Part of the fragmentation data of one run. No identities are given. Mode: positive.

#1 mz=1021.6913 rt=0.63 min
{"mass_to_charge": [315.127, 527.250, 536.821, 689.330, 734.640, 807.080, 817.671, 838.518, 901.396, 943.532, 944.001, 944.057, 944.967, 945.048, 946.077, 946.995, 1007.886], "intensity": [3, 3, 3, 31, 20, 17, 17, 25, 17, 25, 100, 20, 28, 17, 11, 19, 19]}

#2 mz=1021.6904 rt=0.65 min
{"mass_to_charge": [101.002, 130.935, 291.341, 295.919, 500.698, 506.074, 525.172, 563.654, 662.697, 723.692, 739.681, 753.145, 777.075, 779.173, 791.679, 801.498, 828.949, 832.006, 835.644, 837.515, 881.590, 943.987, 945.016, 945.976], "intensity": [37, 9, 4, 27, 11, 30, 23, 35, 35, 42, 22, 4, 26, 20, 27, 12, 4, 44, 21, 10, 27, 100, 24, 21]}

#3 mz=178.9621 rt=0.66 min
{"mass_to_charge": [99.482, 101.003, 119.994, 151.400, 162.766, 176.975], "intensity": [50, 100, 13, 6, 6, 57]}

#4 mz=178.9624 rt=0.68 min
{"mass_to_charge": [100.077, 101.002, 116.998, 140.890], "intensity": [57, 100, 57, 25]}

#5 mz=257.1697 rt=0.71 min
{"mass_to_charge": [95.918, 101.949, 134.955, 136.951, 137.091, 155.088, 186.929, 187.201, 197.977, 198.911, 200.940, 201.855, 234.947, 236.943], "intensity": [50, 44, 100, 47, 37, 23, 43, 40, 40, 47, 68, 37, 34, 48]}

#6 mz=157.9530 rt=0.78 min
{"mass_to_charge": [108.496, 115.969, 117.495, 143.074], "intensity": [100, 9, 62, 43]}

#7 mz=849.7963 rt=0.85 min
{"mass_to_charge": [175.962, 218.809, 324.922, 331.995, 347.894, 371.114, 442.976, 616.809, 627.732, 630.787, 696.004, 717.079, 807.984, 808.028, 809.018], "intensity": [16, 5, 56, 5, 37, 8, 32, 32, 14, 30, 31, 40, 100, 66, 38]}

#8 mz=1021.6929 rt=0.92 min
{"mass_to_charge": [182.092, 465.494, 501.295, 528.992, 548.302, 582.593, 600.976, 628.720, 657.931, 738.378, 750.978, 757.729, 780.096, 839.631, 855.172, 918.561, 931.405, 942.994, 943.988, 944.071, 944.198, 945.024, 945.697, 945.991, 946.983, 948.754], "intensity": [36, 13, 43, 11, 4, 27, 20, 31, 16, 21, 7, 27, 13, 26, 4, 4, 16, 17, 100, 21, 5, 22, 7, 27, 22, 21]}

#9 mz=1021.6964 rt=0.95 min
{"mass_to_charge": [107.966, 423.048, 439.952, 519.972, 647.350, 654.331, 709.075, 719.992, 726.774, 748.770, 752.910, 777.724, 802.704, 846.669, 888.208, 896.621, 930.190, 933.574, 942.639, 943.986, 944.192, 944.675, 944.995, 1001.948], "intensity": [26, 3, 26, 11, 9, 6, 22, 22, 10, 18, 18, 15, 22, 22, 6, 14, 13, 7, 19, 100, 21, 11, 16, 18]}

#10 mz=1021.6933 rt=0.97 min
{"mass_to_charge": [134.955, 158.017, 234.962, 409.365, 574.760, 633.314, 766.960, 772.327, 796.575, 796.614, 801.903, 929.091, 943.855, 944.000, 944.996, 945.837, 950.367], "intensity": [4, 33, 34, 4, 20, 11, 22, 15, 30, 14, 20, 14, 20, 100, 24, 10, 28]}

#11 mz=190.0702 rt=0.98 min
{"mass_to_charge": [120.081, 134.251, 134.979, 165.609], "intensity": [100, 14, 31, 33]}

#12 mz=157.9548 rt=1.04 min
{"mass_to_charge": [115.969, 116.003, 117.962, 118.948, 133.096, 134.979, 142.984], "intensity": [98, 95, 86, 65, 33, 91, 100]}

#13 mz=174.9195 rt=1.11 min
{"mass_to_charge": [116.004, 133.987, 156.959], "intensity": [100, 58, 79]}

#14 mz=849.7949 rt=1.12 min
{"mass_to_charge": [144.985, 216.973, 268.932, 300.964, 302.225, 319.972, 399.878, 441.160, 488.799, 511.926, 591.752, 604.108, 672.107, 672.706, 675.976, 680.741, 691.794, 803.647, 807.979, 808.172, 808.999, 809.095, 809.854, 810.528, 813.341], "intensity": [40, 19, 41, 49, 60, 52, 54, 40, 30, 36, 29, 38, 21, 26, 74, 27, 28, 32, 100, 10, 35, 40, 24, 8, 15]}

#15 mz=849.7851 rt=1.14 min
{"mass_to_charge": [180.052, 191.939, 307.097, 337.870, 376.907, 386.906, 418.985, 421.895, 432.053, 456.903, 479.127, 482.785, 487.766, 495.032, 510.351, 511.916, 517.692, 521.994, 522.576, 523.965, 557.740, 656.972, 664.702, 675.982, 680.741, 807.995, 808.133, 808.993], "intensity": [16, 13, 5, 48, 55, 21, 24, 13, 21, 34, 47, 28, 32, 5, 44, 5, 5, 34, 5, 34, 27, 30, 37, 26, 21, 100, 36, 39]}

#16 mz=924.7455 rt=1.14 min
{"mass_to_charge": [156.042, 229.925, 232.929, 246.917, 256.976, 321.926, 339.948, 351.982, 410.506, 433.943, 473.970, 565.726, 565.956, 655.972, 657.958, 677.977, 678.960, 769.985, 789.987, 791.000, 902.544, 921.205, 922.010, 922.266, 923.011, 923.116], "intensity": [2, 2, 2, 3, 2, 3, 2, 2, 2, 3, 2, 2, 2, 2, 3, 13, 2, 3, 14, 3, 2, 2, 100, 2, 30, 2]}

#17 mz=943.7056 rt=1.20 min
{"mass_to_charge": [107.961, 156.956, 362.860, 396.022, 402.233, 414.791, 416.841, 449.948, 450.751, 456.473, 461.689, 463.028, 467.742, 492.909, 498.603, 509.914, 554.455, 572.039, 578.800, 586.698, 590.058, 613.906, 684.766, 705.947, 782.639, 804.927], "intensity": [50, 41, 43, 33, 44, 39, 60, 34, 76, 11, 100, 7, 41, 33, 76, 44, 50, 19, 57, 43, 57, 60, 54, 56, 7, 36]}

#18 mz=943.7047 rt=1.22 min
{"mass_to_charge": [137.180, 492.812, 533.935, 562.852, 578.786, 628.745, 671.715, 736.752, 770.770], "intensity": [17, 60, 50, 100, 90, 33, 93, 97, 90]}

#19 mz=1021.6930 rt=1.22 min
{"mass_to_charge": [101.001, 103.009, 269.089, 421.777, 464.864, 474.838, 540.476, 592.084, 609.998, 692.748, 718.670, 747.068, 768.721, 791.400, 813.245, 821.050, 858.001, 867.014, 898.466, 935.073, 943.991, 944.940, 945.014, 946.035], "intensity": [33, 18, 3, 13, 23, 40, 23, 3, 18, 15, 14, 19, 42, 9, 18, 26, 19, 10, 15, 13, 100, 26, 23, 18]}

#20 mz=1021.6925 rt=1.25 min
{"mass_to_charge": [101.003, 281.141, 399.874, 409.470, 439.385, 617.992, 640.185, 665.709, 673.961, 725.799, 770.013, 789.973, 807.675, 807.969, 810.035, 843.396, 844.818, 943.995, 944.156, 944.999, 945.074, 945.992, 946.047], "intensity": [34, 36, 29, 28, 38, 4, 29, 40, 28, 40, 26, 23, 29, 13, 17, 21, 22, 100, 25, 24, 18, 29, 20]}

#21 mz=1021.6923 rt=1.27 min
{"mass_to_charge": [103.003, 190.865, 251.965, 397.672, 411.817, 424.482, 483.896, 520.013, 638.584, 642.755, 667.862, 681.759, 706.973, 748.695, 768.571, 853.093, 929.547, 943.379, 943.995, 944.094, 944.985, 945.973, 946.040, 950.753, 967.612, 1003.909], "intensity": [42, 4, 33, 4, 30, 31, 25, 12, 4, 37, 6, 15, 19, 15, 31, 11, 36, 23, 100, 25, 15, 8, 29, 7, 14, 13]}

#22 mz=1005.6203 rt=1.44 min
{"mass_to_charge": [163.043, 171.068, 241.082, 284.753, 324.843, 428.267, 545.493, 545.981, 706.746, 721.846, 739.114, 753.691, 825.956, 882.601, 943.948, 943.993, 944.125, 945.012], "intensity": [24, 54, 5, 25, 5, 5, 56, 57, 30, 29, 20, 16, 29, 100, 33, 88, 11, 30]}

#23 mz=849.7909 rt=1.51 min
{"mass_to_charge": [97.136, 107.968, 151.036, 175.997, 209.265, 250.174, 279.947, 445.506, 524.721, 551.730, 597.191, 600.576, 617.863, 631.758, 650.768, 655.075, 655.880, 671.730, 675.972, 690.653, 695.983, 729.223, 740.987, 807.978, 808.029, 809.008, 841.731, 847.104], "intensity": [14, 49, 44, 45, 5, 18, 46, 5, 56, 31, 42, 5, 32, 50, 10, 20, 45, 34, 36, 30, 23, 18, 12, 100, 52, 48, 23, 29]}

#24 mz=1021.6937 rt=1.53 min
{"mass_to_charge": [519.455, 678.655, 679.971, 692.690, 757.636, 789.995, 943.983, 943.992, 944.039, 944.082, 944.092, 944.998, 946.512, 949.631, 984.026], "intensity": [13, 27, 12, 22, 9, 25, 73, 100, 35, 15, 34, 43, 12, 14, 25]}

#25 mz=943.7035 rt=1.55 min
{"mass_to_charge": [216.922, 419.427, 495.807, 498.750, 507.500, 557.820, 582.762, 586.747, 642.801, 653.620, 668.932, 684.798, 685.954, 686.147, 694.309, 722.655, 928.529], "intensity": [12, 12, 55, 67, 82, 100, 95, 92, 55, 88, 65, 20, 30, 35, 60, 12, 70]}

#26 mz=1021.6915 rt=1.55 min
{"mass_to_charge": [107.957, 115.037, 220.946, 296.105, 309.160, 424.470, 519.487, 538.964, 556.838, 562.781, 575.172, 671.370, 702.240, 931.291, 932.579, 943.985, 944.505, 944.984, 946.035, 946.114, 947.958, 950.631, 975.945], "intensity": [30, 24, 7, 26, 26, 34, 26, 23, 15, 29, 3, 20, 21, 11, 9, 100, 14, 50, 7, 14, 22, 24, 17]}

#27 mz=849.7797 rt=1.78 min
{"mass_to_charge": [191.817, 431.948, 467.828, 541.790, 573.859, 610.764, 621.767, 623.167, 630.912, 664.199, 808.001, 808.975, 809.020], "intensity": [4, 36, 23, 21, 31, 27, 32, 30, 14, 44, 100, 27, 16]}

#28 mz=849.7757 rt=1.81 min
{"mass_to_charge": [120.984, 132.120, 247.936, 248.916, 329.129, 359.950, 437.426, 437.763, 460.159, 469.731, 495.785, 504.111, 542.703, 544.034, 567.256, 612.506, 630.532, 637.694, 647.978, 749.103, 807.999, 808.047, 808.998, 818.172], "intensity": [34, 4, 4, 27, 4, 9, 4, 28, 34, 4, 22, 30, 33, 33, 4, 40, 21, 11, 53, 4, 100, 41, 40, 16]}

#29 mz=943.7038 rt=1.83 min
{"mass_to_charge": [212.980, 374.942, 438.822, 446.943, 491.403, 543.862, 582.780, 590.817, 612.654, 627.148, 637.905, 688.677, 696.744, 731.052, 783.552, 845.008, 846.698, 912.090, 923.695, 926.037, 930.603], "intensity": [10, 66, 28, 100, 10, 40, 80, 56, 56, 58, 78, 48, 78, 62, 64, 32, 42, 10, 10, 60, 28]}

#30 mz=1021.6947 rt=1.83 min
{"mass_to_charge": [112.952, 339.159, 395.927, 502.245, 514.680, 519.700, 613.886, 630.367, 649.752, 692.841, 697.795, 712.854, 819.977, 922.020, 943.991, 944.920, 945.008, 945.992, 947.699, 962.973, 983.906], "intensity": [27, 49, 51, 5, 5, 18, 28, 32, 23, 24, 29, 36, 37, 35, 100, 41, 50, 32, 10, 5, 37]}

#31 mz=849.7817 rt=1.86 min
{"mass_to_charge": [129.047, 249.143, 254.315, 288.680, 451.943, 488.772, 543.951, 560.125, 563.976, 582.848, 584.738, 603.770, 604.671, 615.851, 617.813, 623.108, 677.996, 683.875, 697.984, 713.917, 808.005, 808.986, 809.016], "intensity": [8, 24, 3, 3, 19, 24, 15, 3, 22, 22, 16, 29, 27, 34, 22, 12, 11, 23, 21, 19, 100, 18, 22]}

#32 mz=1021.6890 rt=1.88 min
{"mass_to_charge": [241.812, 458.892, 466.177, 476.126, 483.765, 532.688, 591.940, 633.960, 658.922, 663.712, 777.575, 810.097, 810.856, 944.004, 944.981, 945.979], "intensity": [11, 42, 15, 11, 18, 5, 14, 57, 38, 30, 40, 38, 43, 100, 38, 34]}

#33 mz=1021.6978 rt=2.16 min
{"mass_to_charge": [377.347, 424.113, 478.287, 615.757, 798.773, 943.992, 944.063, 944.253, 944.412, 944.972, 945.016, 946.009], "intensity": [41, 5, 34, 24, 28, 100, 44, 44, 13, 27, 24, 18]}

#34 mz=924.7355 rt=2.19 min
{"mass_to_charge": [122.841, 321.917, 344.022, 453.951, 546.947, 565.966, 675.964, 677.969, 678.970, 789.351, 789.987, 790.964, 791.019, 922.007, 922.305, 923.010], "intensity": [2, 3, 2, 3, 2, 3, 3, 8, 2, 2, 13, 2, 3, 100, 2, 20]}

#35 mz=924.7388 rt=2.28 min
{"mass_to_charge": [126.971, 155.982, 183.012, 321.936, 329.996, 337.932, 341.937, 386.977, 433.962, 453.948, 545.943, 565.954, 657.991, 677.976, 678.973, 679.962, 769.975, 789.992, 790.985, 791.981, 922.009, 923.007], "intensity": [2, 2, 2, 3, 2, 2, 2, 2, 2, 3, 4, 3, 3, 9, 5, 3, 3, 10, 3, 3, 100, 24]}

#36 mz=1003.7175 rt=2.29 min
{"mass_to_charge": [135.989, 211.083, 222.837, 395.903, 534.762, 716.498, 717.655, 723.676, 747.736, 812.789, 833.862, 848.413, 943.997, 945.011, 947.442], "intensity": [15, 35, 4, 24, 27, 7, 30, 16, 17, 15, 24, 31, 100, 14, 16]}

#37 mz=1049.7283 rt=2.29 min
{"mass_to_charge": [129.051, 282.102, 506.831, 509.928, 626.585, 642.669, 712.833, 724.249, 809.003, 810.754, 824.680, 830.738, 839.976, 874.265, 885.269, 920.057, 932.687, 937.830, 1005.966, 1024.897], "intensity": [100, 5, 50, 15, 37, 45, 5, 31, 31, 42, 11, 23, 5, 29, 44, 18, 28, 19, 33, 16]}

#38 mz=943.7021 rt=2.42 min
{"mass_to_charge": [173.026, 299.002, 391.190, 395.480, 399.034, 452.401, 454.923, 488.804, 535.826, 566.963, 614.829, 629.684, 648.805, 652.389, 677.976, 686.695, 770.620, 862.887, 923.272, 928.620], "intensity": [72, 100, 53, 76, 62, 78, 41, 45, 59, 100, 50, 28, 67, 55, 31, 74, 38, 74, 29, 24]}

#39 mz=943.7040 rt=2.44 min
{"mass_to_charge": [107.962, 129.084, 135.002, 166.058, 433.987, 443.538, 598.844, 674.653, 790.012, 790.997, 802.705, 868.779, 881.608, 901.080], "intensity": [75, 10, 77, 10, 48, 79, 10, 60, 100, 21, 94, 88, 10, 62]}

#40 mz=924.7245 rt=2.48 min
{"mass_to_charge": [247.940, 258.964, 259.931, 341.947, 433.937, 539.892, 545.968, 565.950, 655.987, 677.977, 789.996, 790.995, 808.008, 921.823, 922.009, 923.014], "intensity": [3, 2, 2, 2, 3, 2, 2, 2, 2, 11, 11, 3, 2, 2, 100, 30]}

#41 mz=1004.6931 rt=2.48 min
{"mass_to_charge": [156.941, 226.938, 275.136, 288.108, 507.513, 595.801, 608.745, 622.274, 632.478, 644.790, 660.064, 670.359, 676.717, 678.318, 733.820, 735.741, 750.978, 778.896, 911.595, 938.769, 943.948, 944.000, 944.070, 944.203, 945.954, 1001.968], "intensity": [44, 40, 35, 5, 65, 47, 38, 5, 38, 31, 5, 27, 31, 5, 54, 44, 25, 23, 46, 15, 28, 100, 18, 35, 40, 24]}

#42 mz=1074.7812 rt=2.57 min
{"mass_to_charge": [154.094, 156.012, 157.087, 283.840, 347.876, 384.224, 391.036, 404.856, 442.725, 517.986, 678.945, 708.747, 749.762, 794.757, 810.743, 868.690, 876.733, 902.735, 943.978, 945.991, 994.661, 1038.270], "intensity": [100, 47, 45, 69, 53, 5, 44, 51, 52, 5, 34, 36, 46, 27, 33, 21, 43, 36, 27, 37, 22, 5]}

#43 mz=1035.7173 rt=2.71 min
{"mass_to_charge": [115.039, 438.844, 501.795, 539.833, 554.708, 670.720, 797.341, 819.079, 896.641, 897.750, 943.992], "intensity": [100, 45, 40, 29, 32, 23, 32, 52, 27, 5, 17]}

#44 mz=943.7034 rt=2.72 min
{"mass_to_charge": [335.173, 462.952, 476.791, 545.936, 550.820, 551.984, 552.910, 568.780, 581.653, 657.968, 660.876, 691.722, 699.807, 742.891, 778.864, 846.816, 850.126, 901.995], "intensity": [26, 83, 100, 83, 76, 62, 71, 71, 83, 76, 71, 81, 83, 81, 100, 36, 74, 83]}

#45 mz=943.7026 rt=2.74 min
{"mass_to_charge": [365.934, 393.875, 422.341, 507.482, 568.941, 618.621, 650.784, 730.708, 778.114, 795.981, 811.208, 941.358], "intensity": [27, 100, 91, 98, 76, 69, 67, 58, 11, 64, 91, 71]}

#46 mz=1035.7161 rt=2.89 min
{"mass_to_charge": [107.970, 115.032, 115.047, 252.167, 470.846, 522.744, 526.496, 542.833, 550.791, 577.254, 583.660, 601.254, 605.179, 608.803, 659.662, 664.738, 687.695, 743.112, 748.672, 752.828, 758.874, 780.813, 780.885, 793.769, 842.043, 852.668, 943.999, 1031.764], "intensity": [75, 69, 80, 71, 69, 55, 60, 73, 51, 25, 62, 18, 22, 47, 44, 69, 40, 56, 64, 55, 40, 55, 82, 56, 51, 40, 100, 56]}

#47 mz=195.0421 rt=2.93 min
{"mass_to_charge": [109.071, 118.918, 120.023, 156.958, 174.979, 179.918, 188.981], "intensity": [66, 60, 77, 36, 96, 57, 100]}

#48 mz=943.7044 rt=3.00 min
{"mass_to_charge": [175.034, 226.950, 328.115, 386.949, 404.800, 442.469, 443.315, 448.860, 453.480, 465.150, 470.799, 522.844, 529.766, 550.931, 555.678, 565.825, 575.878, 617.086, 641.832, 642.826, 656.043, 657.227, 720.863, 739.016, 750.634, 902.005, 922.002, 934.481], "intensity": [36, 56, 77, 64, 41, 62, 61, 67, 75, 48, 87, 100, 48, 84, 62, 57, 64, 56, 51, 80, 44, 87, 57, 57, 57, 43, 49, 34]}

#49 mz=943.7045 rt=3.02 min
{"mass_to_charge": [260.752, 316.676, 407.475, 415.870, 415.971, 424.457, 489.974, 513.723, 526.793, 583.001, 601.830, 606.801, 647.699, 648.383, 664.697, 694.046, 714.752, 743.595, 752.517, 771.664, 772.764, 821.092, 845.101, 901.969, 917.258, 930.790, 940.593], "intensity": [10, 20, 10, 47, 24, 90, 27, 88, 78, 88, 61, 29, 84, 10, 47, 37, 86, 51, 100, 61, 37, 10, 10, 47, 53, 43, 24]}

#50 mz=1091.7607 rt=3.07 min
{"mass_to_charge": [169.116, 171.063, 171.096, 172.030, 226.076, 227.806, 277.183, 297.131, 347.222, 431.089, 543.700, 675.774, 698.700, 699.652, 730.793, 983.986, 1050.013], "intensity": [24, 44, 100, 19, 17, 4, 28, 4, 29, 41, 29, 25, 26, 12, 22, 14, 14]}

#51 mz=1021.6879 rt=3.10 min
{"mass_to_charge": [107.964, 377.228, 419.861, 558.793, 563.116, 566.962, 626.705, 638.886, 659.939, 699.963, 720.842, 727.795, 736.913, 745.855, 748.804, 779.763, 796.637, 799.572, 801.115, 801.904, 822.841, 827.753, 870.662, 904.644, 943.989, 943.998, 945.001, 983.295], "intensity": [26, 45, 35, 28, 47, 31, 31, 39, 28, 40, 11, 20, 31, 38, 42, 26, 34, 32, 12, 22, 37, 42, 43, 19, 25, 100, 33, 27]}

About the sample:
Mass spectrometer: maXis
Study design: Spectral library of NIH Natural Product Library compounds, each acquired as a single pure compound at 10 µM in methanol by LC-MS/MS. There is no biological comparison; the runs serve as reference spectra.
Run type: standard
Material: natural product library compound MLS001075556
Method: Bruker maXis qTOF, positive ESI, C18 reversed phase LC-MS/MS
Dataset: NIH Natural Products Library
